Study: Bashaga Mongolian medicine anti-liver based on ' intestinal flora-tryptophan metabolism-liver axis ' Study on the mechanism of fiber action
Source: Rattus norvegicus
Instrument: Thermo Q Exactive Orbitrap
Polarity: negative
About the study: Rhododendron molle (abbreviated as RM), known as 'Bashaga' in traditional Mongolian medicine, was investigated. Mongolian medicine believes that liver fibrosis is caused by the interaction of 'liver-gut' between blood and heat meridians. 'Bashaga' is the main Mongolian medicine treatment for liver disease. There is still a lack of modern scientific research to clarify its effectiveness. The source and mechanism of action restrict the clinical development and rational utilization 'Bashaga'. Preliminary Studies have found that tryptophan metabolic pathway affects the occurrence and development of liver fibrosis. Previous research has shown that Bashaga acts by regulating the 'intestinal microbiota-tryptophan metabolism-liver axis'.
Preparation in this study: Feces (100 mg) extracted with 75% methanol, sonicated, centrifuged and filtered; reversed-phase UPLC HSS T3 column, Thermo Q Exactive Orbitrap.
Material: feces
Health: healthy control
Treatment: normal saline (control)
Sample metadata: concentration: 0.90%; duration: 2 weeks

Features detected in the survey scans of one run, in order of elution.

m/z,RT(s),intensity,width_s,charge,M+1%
257.1395,202,4.1e6,11,1,11
137.0234,202,2.2e6,9,-,-
243.1599,202,1.7e6,11,-,-
369.1126,202,9.7e5,9,-,-
341.0335,202,8.8e5,13,-,-
181.0863,202,6.6e5,9,-,-
363.2391,202,5.7e5,11,-,-
345.0995,202,5.3e5,30,1,25
379.2129,202,5.1e5,17,-,-
281.1395,202,5.0e5,34,1,16
529.3386,202,4.9e5,24,-,-
301.1657,204,1.7e7,9,1,16
129.0546,204,9.9e6,17,-,-
173.0811,204,4.5e6,11,-,-
289.1658,204,1.8e6,11,1,18
159.0654,204,1.2e6,9,-,-
367.2127,204,8.8e5,11,-,-
209.0814,204,6.0e5,9,-,-
401.0907,204,5.5e5,11,-,-
287.0925,204,4.6e5,9,-,-
423.1696,204,4.4e5,23,1,26
497.3124,204,4.4e5,17,-,-
131.0702,206,1.6e7,6,1,6
593.3345,206,4.7e6,8,1,37
383.1284,206,1.6e6,6,-,-
283.1552,206,1.4e6,11,1,17
359.2078,206,9.2e5,21,1,26
299.1500,206,8.9e5,13,1,17
381.1921,206,8.9e5,11,1,22
271.1552,206,8.2e5,15,1,18
287.1501,206,7.5e5,36,-,-
405.1588,206,6.9e5,19,1,15
301.1084,206,6.0e5,13,-,-
203.1283,206,5.8e5,15,-,-
327.0875,208,6.9e6,8,1,21
385.1439,208,2.6e6,8,1,15
275.1865,208,2.5e6,8,1,16
225.1129,208,2.0e6,8,-,-
395.1712,208,1.5e6,8,-,-
305.1176,208,8.7e5,13,-,-
153.0183,208,7.4e5,8,-,-
363.1815,208,6.6e5,8,-,-
289.0754,208,5.8e5,15,-,-
527.3227,208,5.8e5,26,1,36
450.2976,208,5.7e5,11,-,-
315.1240,210,6.1e6,8,1,22
337.0389,210,5.1e6,8,-,-
251.0595,210,7.0e5,6,-,-
409.1900,210,4.9e5,11,-,-
329.1032,213,3.0e7,11,1,19
285.1133,213,2.0e7,9,1,19
165.0548,213,1.5e7,9,1,10
245.1393,213,4.1e6,9,1,14
343.2126,213,3.6e6,19,1,22
347.2439,213,1.9e6,13,1,17
121.0647,213,1.6e6,9,-,-
392.0989,213,1.6e6,17,1,20
659.2135,213,1.5e6,9,-,-
171.0654,213,1.5e6,11,-,-
429.0282,213,1.3e6,9,-,-
119.0490,213,1.3e6,9,-,-
241.1232,213,1.3e6,6,-,-
351.0850,213,9.2e5,9,-,-
619.2772,213,8.8e5,9,1,42
193.0499,213,7.9e5,6,-,-
389.1642,213,7.7e5,28,1,27
147.0441,213,6.4e5,6,-,-
239.1287,213,6.4e5,15,-,-
130.0579,213,6.2e5,15,-,-
351.1815,213,5.4e5,11,-,-
403.2339,213,5.3e5,21,1,21
127.0753,213,5.0e5,11,-,-
481.1650,213,4.6e5,9,-,-
273.1709,215,2.7e6,26,1,15
241.1443,215,7.0e5,15,1,13
187.0968,217,1.4e7,11,1,9
223.0971,217,1.3e6,15,1,10
163.0391,217,8.6e5,9,-,-
345.2283,219,3.0e6,15,1,22
297.0769,219,2.0e6,7,1,14
317.1969,219,1.7e6,9,1,15
195.1020,219,1.3e6,7,-,-
271.1916,219,1.1e6,11,1,16
125.0960,219,8.8e5,11,-,-
287.1290,219,8.3e5,7,-,-
378.1196,219,7.2e5,11,-,-
514.2843,219,6.7e5,9,-,-
492.2957,219,6.5e5,11,1,51
360.0727,219,6.0e5,7,-,-
299.1865,219,4.3e5,15,1,17
491.2863,221,8.3e5,17,-,-
349.2022,221,6.4e5,17,1,26
389.2548,221,5.3e5,24,-,-
387.2392,221,5.1e5,30,1,20
339.1812,221,4.6e5,15,-,-
423.2755,223,1.6e6,19,1,28
303.2179,223,1.4e6,11,1,17
265.1446,223,7.5e5,11,-,-
313.1084,225,8.2e6,9,1,18
376.1039,225,6.3e6,9,1,19
